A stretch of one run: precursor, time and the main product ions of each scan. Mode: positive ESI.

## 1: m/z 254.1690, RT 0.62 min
195.1139:100 167.1190:35 98.0602:16 196.1175:15 125.0721:15 194.1298:9 154.0699:4 197.1270:3 122.0970:3 100.0726:2 103.0594:2 136.0881:2 70.0625:2 97.0732:2 153.0697:2 168.1173:2 193.0968:2 99.0550:2 124.1083:2 126.0687:2 86.0573:2 183.1112:2 155.0836:1 234.1478:1 137.0768:1 170.0446:1 139.0840:1 203.9592:1 109.0783:1 112.0877:1 150.0877:1 238.1735:1

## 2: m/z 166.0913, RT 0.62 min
103.0546:100 120.0828:78 121.0869:27 77.0375:18 91.0539:15 104.0611:8 95.0536:7 79.0574:6 119.0694:6 118.0658:5 105.0440:5 102.0502:4 94.0726:4 92.0559:3 93.0711:3 96.0523:2 130.0428:2

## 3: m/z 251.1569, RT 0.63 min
195.1142:100 110.0717:51 167.1184:33 178.1364:20 98.0616:13 194.1311:12 125.0731:11 223.1515:10 84.0821:10 86.0987:9 179.1310:9 206.1314:9 94.0514:8 120.1012:7 122.0999:7 83.0625:7 154.0728:7 143.0889:6 209.1439:6 95.0591:6 190.1289:6 237.1375:6 167.2139:5 219.0855:5 166.0595:5

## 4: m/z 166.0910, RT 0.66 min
103.0543:100 120.0829:96 105.0468:19 77.0389:17 91.0538:15 95.0492:15 104.0606:12 93.0665:11 79.0517:9 102.0455:9 121.0856:9 118.0700:9 119.0749:7 92.0594:4 70.0633:4 119.9845:3

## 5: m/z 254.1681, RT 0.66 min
195.1135:100 167.1183:30 196.1185:18 194.1331:14 125.0729:10 98.0635:9 153.0645:7 168.1218:4 212.1227:4 122.0966:3 126.0759:3 70.0642:3 149.1055:3 237.1279:3 99.0653:3 110.0725:3 193.1024:2 166.1442:2 123.1021:2 197.1266:2 194.9363:2 154.0729:2 151.1282:2 132.0786:2

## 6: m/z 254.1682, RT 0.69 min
195.1128:100 167.1174:17 196.1171:13 125.0703:13 168.1219:13 98.0605:7 194.1296:6 237.1400:6 122.0995:6 154.0751:4 71.0645:2 99.0425:2 139.1142:2 164.1131:2 193.0937:2 97.0733:2 137.0471:2 197.1088:2 126.0831:1 244.1622:1 235.9559:1 198.0585:1

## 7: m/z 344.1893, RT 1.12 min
116.0717:100 201.1224:58 227.1042:38 202.1250:27 72.0820:22 102.0548:18 181.0892:17 70.0651:16 84.0493:14 213.0803:10 319.1646:10 86.0960:9 104.0586:9 152.0859:8 221.0149:8 121.0811:7 230.1182:7 245.1151:7 182.0695:7 183.1116:7 194.0872:5 228.0950:5 190.0503:5 325.0329:5 195.0830:5

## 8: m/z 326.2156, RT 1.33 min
213.1241:100 70.0632:11 116.0700:11 98.0616:10 86.0928:9 183.1542:8 100.0215:7 71.0698:7 293.1067:6 274.0784:6 145.0473:5

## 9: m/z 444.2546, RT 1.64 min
184.1073:100 215.1397:96 230.1118:85 213.0885:44 185.0949:39 212.1088:35 140.0710:29 233.0668:24 202.1204:20 168.0791:19 113.0820:19 70.0687:15 227.1016:15 266.1180:15 173.1257:14 186.0992:13 133.0549:13 197.1191:12 231.1152:12 112.0818:11 153.1015:11 157.1061:11 185.1613:11 334.1743:11 122.0649:11 203.1320:11 340.0961:11 295.1406:10 332.9636:10 101.0699:9 147.0735:9 167.0741:9 216.1429:9 329.1712:9 195.1541:9 244.1410:8

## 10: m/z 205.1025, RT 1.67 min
118.0661:100 146.0618:96 143.0722:80 144.0812:60 115.0561:39 142.0650:31 170.0614:27 188.0694:25 117.0592:24 132.0805:23 91.0540:22 130.0679:22 147.0620:19 116.0624:18 159.0863:12 74.0339:8 160.0799:8 84.0822:7 105.0686:6 131.0625:6 156.0652:5 103.0530:5 145.0743:5 158.0942:5 127.0583:4 171.1019:4

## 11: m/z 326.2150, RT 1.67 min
213.1252:100 116.0734:13 167.1563:11 86.0905:8 214.1301:8 140.0706:7 215.1318:7 218.0585:7 70.0625:6 87.1012:6 111.0241:6 185.1698:5 226.0939:5 72.0728:5 184.1478:5 274.1526:5 201.0568:4 91.0471:4 299.0404:4 183.1489:3

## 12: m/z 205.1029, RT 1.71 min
146.0618:100 118.0665:95 144.0799:87 143.0731:69 115.0549:50 170.0614:50 142.0647:48 130.0637:40 159.0922:36 188.0731:26 132.0806:25 116.0562:23 91.0531:19 117.0607:19 147.0641:16 145.0813:15 127.0510:15 160.0669:13 103.0530:10 102.0461:10 90.0463:10 140.0479:9 105.0454:8 104.0583:8 131.0728:8 133.0693:7 141.0604:7 152.0698:7 190.0850:6 171.0601:5 119.0781:5 156.0767:3

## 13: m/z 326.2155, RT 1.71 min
213.1246:100 214.1259:28 116.0710:14 211.1473:12 183.1457:9 70.0642:8 235.1143:5 172.0452:4 57.0667:4 226.0746:4 147.0192:4 167.1525:4 212.1411:4 216.1144:4 223.1039:3 169.0569:3 188.0779:3 148.0333:3 110.0791:3 162.0454:3 262.1500:3 190.0411:3 236.1221:3

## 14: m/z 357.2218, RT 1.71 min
244.1307:100 147.0745:62 130.0495:27 227.1028:21 183.1525:16 70.0662:16 245.1297:13 86.0959:11 72.0835:9 167.0820:8 185.1649:8 211.1440:8 116.0769:7 148.0736:6 181.1242:5 187.1089:5 198.1211:5 206.1039:5 115.0901:5 157.0779:5 84.0821:5 228.1398:4 102.0589:4 199.0732:4 229.1296:4 189.0716:4 222.1339:4 196.1255:4 288.2061:3 217.1087:3 188.0779:3 216.1050:3 169.0984:3 213.0891:3 165.1105:3 203.0771:3

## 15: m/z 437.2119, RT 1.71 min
203.1060:100 136.0774:44 207.1102:28 204.1063:22 230.1176:17 211.1397:16 205.1014:13 137.0768:12 208.1128:11 221.0807:11 118.0907:9 138.1010:9 213.1130:8 357.1122:8 179.1225:8 184.1131:8 251.1532:8 259.0939:8 247.1289:7 188.0733:7 196.0630:7 274.0996:7 327.1615:7 421.2229:7 217.1232:7 252.1339:7 372.1796:6 225.1172:6 302.1787:6 120.0660:5 202.0973:5

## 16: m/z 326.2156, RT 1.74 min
213.1249:100 116.0725:16 214.1264:11 70.0670:8 125.0689:6 191.1148:4 238.1542:3 98.0631:3 148.0181:3 226.1708:3 84.0881:3 215.1267:3 167.1453:3 197.1268:3 211.1492:3 136.0714:2 164.1131:2 182.1725:2 172.0487:2 86.0966:2 183.1718:2 210.0762:2 173.0921:2 190.0428:2

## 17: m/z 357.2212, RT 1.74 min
244.1302:100 147.0772:23 130.0507:15 167.0823:14 245.1359:13 146.0549:11 227.1029:10 188.0730:10 336.9296:7 86.0986:5 139.0786:5 102.0557:5 197.1179:5 228.1112:5 118.0632:5 101.0699:5 181.1356:5 195.0775:5 201.1292:5 70.0633:4 208.1134:4 170.0614:4 240.1354:4 255.1492:4 110.0726:4 84.0530:4 330.1316:4 100.0791:4 209.0889:4 212.1454:4 233.1349:4 246.1283:4 199.0376:4 249.2983:4 299.0517:4 104.0519:3

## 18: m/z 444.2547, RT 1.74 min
230.1148:100 215.1406:74 213.0916:31 140.0707:24 244.1312:24 188.0718:18 184.1108:18 231.1156:15 185.0933:14 157.1009:11 133.0622:10 147.0709:9 141.0682:9 168.0770:8 197.1255:7 185.1682:5 173.1228:5 213.1642:5 217.0890:5 170.1446:5 409.2403:4 186.1728:4 202.1140:4 86.0926:4 87.0940:4 167.0859:4 212.1003:4 144.0743:4 130.0720:3 201.1292:3 162.1106:3 170.0580:3 187.0220:3 216.1361:3 382.0824:3 126.0546:3

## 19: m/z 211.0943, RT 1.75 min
168.0692:100 110.0716:34 196.0641:33 183.0911:27 182.0866:23 192.0677:20 169.0755:17 197.0658:8 82.0665:7 108.0557:7 188.1044:7 143.0815:6 154.0827:6 195.0761:6 84.0823:6 86.0988:6 162.1025:6 93.0392:6 166.1197:5 156.0732:5 153.0699:5 167.0576:5 142.0465:5 175.1189:5 205.0806:5 198.0676:4 129.0418:4 209.1350:4 207.1316:4 178.0580:4 131.0552:4

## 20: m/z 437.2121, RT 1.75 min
203.1043:100 136.0734:44 207.1155:23 157.0992:7 167.1152:7 235.0978:7 70.0665:7 261.1560:7 146.0626:7 116.0359:7 366.0817:6 204.1020:6 255.1899:6 159.0896:5 188.0634:5 400.2468:5 137.0919:5 206.0987:5 208.1182:5 164.1376:5 84.0823:5 158.1104:5 311.1868:5 308.1696:4 329.1711:4 186.0383:4 270.8490:4 418.1419:4 205.1080:4 359.2237:4 185.0919:4

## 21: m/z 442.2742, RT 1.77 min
230.1143:100 213.0888:31 185.1643:25 231.1194:19 86.0994:15 244.1309:14 169.1350:8 212.1043:7 215.1438:6 70.0669:4 147.0777:4 188.0720:4 245.1347:4 227.1019:3 332.3821:3 327.1702:3 133.0576:3 75.0298:3 140.0706:3 116.0845:3 183.1501:3 329.1804:3 185.0948:3 250.1544:3 173.1256:3 326.1917:3 339.0388:3 72.0782:2 116.0409:2 214.0914:2 184.1097:2 141.1136:2 166.0622:2 201.1202:2 284.1951:2 291.1354:2

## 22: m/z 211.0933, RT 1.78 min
168.0697:100 196.0660:57 183.0911:34 110.0735:16 169.0694:12 181.0743:11 197.0739:8 193.0824:6 167.0575:5 154.0730:5 185.0792:3 139.0541:3 184.0960:3 126.0545:3 141.0514:3 142.0540:3 69.0428:3 83.0568:3 96.0462:3 170.0639:3 182.0829:3 140.0480:2 166.0622:2

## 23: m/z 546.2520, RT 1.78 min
332.1472:100 235.0930:49 187.1086:38 185.0939:37 333.1552:30 157.0961:29 215.1411:26 314.1327:17 148.0576:14 70.0633:10 334.1524:10 142.0844:8 296.1268:8 217.0857:7 294.1448:7 230.1146:7 236.0958:7 186.0904:7 169.1234:6 213.0824:6 203.0998:5 119.0765:5 260.1110:5 246.0682:5 268.1388:5 358.1613:4 175.1105:4 181.1159:4 297.1288:4 298.1666:4 100.0281:4 158.1023:4 204.1051:4 225.0928:4 373.1645:4 331.1797:4

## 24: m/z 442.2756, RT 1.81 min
230.1163:100 213.0890:22 244.1323:11 231.1177:8 185.1668:8 86.0963:8 70.0662:5 133.0624:4 214.0915:3 173.1316:3 71.0699:2 215.1439:2 329.1795:2 147.0761:2 185.0948:1 212.1103:1 211.1420:1 227.0992:1 217.0809:1 184.1181:1 167.0787:1 186.1635:1 354.2998:1

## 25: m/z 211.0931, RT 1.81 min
168.0700:100 183.0926:59 196.0647:43 169.0729:17 197.0680:9 182.0836:7 181.0758:5 154.0731:5 184.0974:5 167.0616:4 143.0605:3 193.0760:3 110.0748:3 192.0700:3 166.0623:2 139.0542:2 206.0585:2 140.0578:2 70.0687:2 118.0563:2 54.9397:1 134.0640:1 163.1022:1 111.0747:1 147.0581:1 172.0706:1 170.0814:1 94.0268:1 156.0812:1 126.0832:1 194.0604:1 149.0824:1 153.0384:1 171.0854:1 142.0617:1 162.0944:1

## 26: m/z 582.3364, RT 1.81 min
215.1407:100 129.1043:51 240.1353:42 368.1920:32 465.2485:30 351.1664:24 343.2343:18 212.1043:17 84.0804:16 216.1367:15 222.1205:13 241.1363:11 167.0833:10 70.0687:9 483.2562:9 564.3241:9 466.2644:7 169.1318:7 130.1104:7 290.1902:7 257.1651:6 239.1481:6 250.1142:5 437.2553:5 467.2693:5 176.9880:5 205.0624:5 225.1155:5 236.1519:5 181.1331:4 190.0677:4 441.1817:4 565.3043:4 177.0983:4 314.1850:4 165.1436:4

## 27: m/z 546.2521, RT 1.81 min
332.1472:100 185.0935:50 230.1157:48 215.1385:44 235.0901:34 187.1085:33 203.1072:16 331.1632:13 157.1028:11 181.0965:11 333.1528:10 70.0679:10 231.1150:9 213.0847:8 316.1827:8 244.1341:7 88.0377:7 317.1917:6 71.0699:6 236.0931:6 409.2051:6 153.1015:6 202.1227:6 300.1219:6 359.1755:6 165.0863:6 173.0921:6 216.1522:6 251.1536:6 343.2063:6 186.0957:5 172.0622:5 310.1533:5 318.1858:5 195.0883:5 211.1122:5

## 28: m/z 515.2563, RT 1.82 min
302.1370:100 186.1232:22 303.1367:10 155.0837:9 205.0819:7 244.1278:6 284.1271:6 127.0872:5 304.1377:5 300.1550:5 215.1378:4 411.1954:4 173.0921:4 101.0699:3 170.1030:3 365.8013:3 270.1990:3 213.0802:3 259.0944:3 268.1285:3 402.2259:3 70.0634:3 130.0486:3 274.1317:3 223.1043:3 226.1133:3 227.1304:3 238.1247:3 439.2426:3 86.1048:3 221.1284:3 302.2536:3 148.0646:2 169.0715:2 180.0966:2 207.0020:2

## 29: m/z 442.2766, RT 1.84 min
230.1159:100 213.0912:23 244.1313:21 185.1648:11 86.0969:8 231.1199:7 70.0652:7 133.0620:4 147.0779:4 214.0866:3 130.0509:3 173.1296:3 329.1813:2 227.1076:2 185.0937:2 232.1184:2 197.1345:1 212.1042:1 233.0662:1 245.1291:1 195.0740:1 169.1319:1

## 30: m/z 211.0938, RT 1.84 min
168.0695:100 196.0648:53 183.0926:47 169.0712:15 197.0674:13 184.0965:5 182.0860:5 181.0817:5 110.0746:3 167.0641:3 193.0839:2 140.0482:2 209.0706:1 129.0712:1

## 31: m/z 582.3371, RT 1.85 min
215.1417:100 129.1029:84 351.1720:27 240.1329:23 343.2366:23 368.1941:15 195.0775:15 465.2497:14 350.1841:11 225.1201:9 167.0806:9 216.1430:9 169.1358:8 210.1224:8 226.1554:8 212.1087:8 523.2253:8 130.1085:7 565.3168:7 178.0752:7 101.1084:6 326.2149:6 241.1302:6 301.1498:6 333.1523:6 468.2676:6 227.8419:6 271.1010:5 246.1585:5 254.1485:5 369.1959:5 485.2601:5 116.0291:5 168.0808:5 396.1516:5 209.1185:5

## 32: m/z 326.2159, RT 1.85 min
213.1248:100 214.1309:14 116.0733:11 183.1508:11 70.0657:7 244.1625:6 211.1420:5 98.0618:5 175.1191:5 166.0813:4 155.0796:4 108.0492:4 135.0548:4 146.0319:4 129.1022:4 172.0372:4 86.0930:3 169.1568:3 156.0813:3 190.0239:3 153.1016:3 186.1602:3 229.1523:3 215.1373:3 217.1246:3 128.0447:3 110.0727:2 120.0593:2 207.0480:2 91.0533:2 185.1614:2 251.1638:2 177.0644:2 217.2313:2

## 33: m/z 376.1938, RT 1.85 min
312.1938:100 239.1404:74 229.1576:64 294.1829:34 181.1048:32 125.0735:26 153.1023:22 263.1049:21 120.0453:18 195.1542:17 200.0699:16 295.1901:16 276.1767:15 220.1344:13 199.0786:13 313.1977:12 182.0927:12 164.0642:11 187.1383:11 201.1294:11 209.0983:11 231.1151:11 139.0994:11 199.1816:11 115.0767:10 136.0807:10 358.1829:10 221.9919:10 227.1041:10 341.2256:9 86.0959:9 127.0872:9 156.0919:9 230.1272:9 233.1215:9 245.0896:9

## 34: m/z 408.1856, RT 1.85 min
245.1158:100 136.0773:68 211.1401:20 227.0981:13 234.1385:13 213.1229:12 246.1222:11 147.0504:9 198.1395:8 394.1370:8 185.1701:8 324.1256:8 116.0771:7 233.1287:7 272.1725:7 171.1522:7 268.1391:7 376.1875:7 106.0445:7 223.1520:6 244.0965:5 218.1341:5 247.1094:5 180.0710:5 199.1143:5 285.1633:5 172.1041:5 243.7841:5 70.0671:4 137.0845:4 98.0555:4 244.9125:4 262.1197:4 215.0947:4

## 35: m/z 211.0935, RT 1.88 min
168.0692:100 196.0654:49 183.0938:43 197.0693:14 169.0752:13 182.0849:11 184.0965:10 167.0656:5 181.0758:5 193.0791:3 129.0708:3 198.0718:3 110.0725:2 156.0766:2 166.0704:2 95.0576:1 192.0648:1 84.0413:1 154.0680:1 179.0826:1 180.0623:1 84.0822:1 144.0709:1

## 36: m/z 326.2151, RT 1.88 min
213.1246:100 214.1279:17 116.0742:14 183.1536:10 229.1520:9 70.0641:8 86.0960:8 110.0725:5 137.0023:5 238.1246:5 172.0478:5 222.0107:5 167.1564:5 173.0464:5 281.1089:5 235.0853:4 292.1804:4 190.0325:4 147.0271:4 185.1669:4 195.0916:4 156.0971:4 227.0438:4 279.1779:4 146.0318:4 147.1198:3 122.0296:3 185.0572:3 272.1722:3 226.1319:3 181.1073:3 215.1454:3 309.1661:3

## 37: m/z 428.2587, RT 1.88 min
244.1317:100 227.1017:26 147.0748:22 314.1709:13 245.1325:7 157.1321:7 70.0644:6 211.1463:5 217.1117:5 226.1248:4 199.1184:4 143.1043:3 148.0723:3 98.9790:3 165.1026:3 159.0896:3 193.1330:3 204.1415:3 101.0699:3 247.1492:3 249.0970:3 286.1433:3 130.0604:3 186.1252:3 230.1082:3 428.2643:3 155.1270:3 102.0591:2 175.1189:2 229.1617:2 256.0867:2 85.0493:2 126.0617:2 250.1343:2 255.0982:2 270.1151:2

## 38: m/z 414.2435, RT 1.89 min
244.1282:100 213.1225:37 227.1045:36 147.0757:30 86.0973:19 116.0727:17 130.0516:14 245.1337:13 171.1493:11 214.1277:11 70.0661:8 148.0800:8 143.1168:7 229.1520:6 203.1046:6 209.1349:6 72.0782:5 169.0940:5 198.1243:5 88.0795:5 183.1459:5 123.0598:4 401.1781:4 185.1648:4 262.1297:4 87.1012:4 196.0632:4 255.1084:4 210.0762:4 407.1751:4 226.1169:3 243.0679:3 283.0787:3 115.0834:3 156.0891:3 197.1357:3

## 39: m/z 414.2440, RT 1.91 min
244.1316:100 147.0784:39 130.0510:20 213.1245:14 227.1054:13 143.1184:12 245.1305:9 86.0969:7 70.0668:6 214.1275:4 171.1472:3 148.0787:3 116.0721:2 292.1306:2 133.0693:2 198.1291:2 115.0943:2 169.0941:2 144.1225:2 199.1446:2 224.1468:2 98.0616:2 279.1670:1 283.0891:1 170.1194:1 211.0841:1 94.0638:1 180.1305:1 329.1359:1 173.0918:1 136.0786:1 226.1212:1 286.1754:1 157.0699:1 298.1811:1 101.0739:1

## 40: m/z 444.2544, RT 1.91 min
230.1147:100 244.1339:99 173.1269:40 169.1334:34 147.0794:30 231.1120:27 213.0887:26 70.0642:23 227.1032:19 245.1332:15 197.1334:13 185.1642:10 217.1088:9 270.1462:9 203.1069:9 212.1015:8 181.0899:8 201.1226:8 133.0620:8 130.0482:7 86.0948:7 326.1730:7 116.0769:6 226.1151:6 131.0770:6 216.1331:6 174.1306:6 223.0849:5 332.1609:5 284.1518:5 102.0525:5 321.6739:5 145.0858:5 299.1725:5 199.1092:5 229.1572:5

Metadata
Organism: Pseudomonas aeruginosa
Instrument: microTOF LC
Study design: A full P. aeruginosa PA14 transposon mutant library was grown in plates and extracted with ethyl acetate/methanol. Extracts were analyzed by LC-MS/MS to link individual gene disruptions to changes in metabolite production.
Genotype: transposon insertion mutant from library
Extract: ethyl acetate/methanol
Strain: PA14
Project: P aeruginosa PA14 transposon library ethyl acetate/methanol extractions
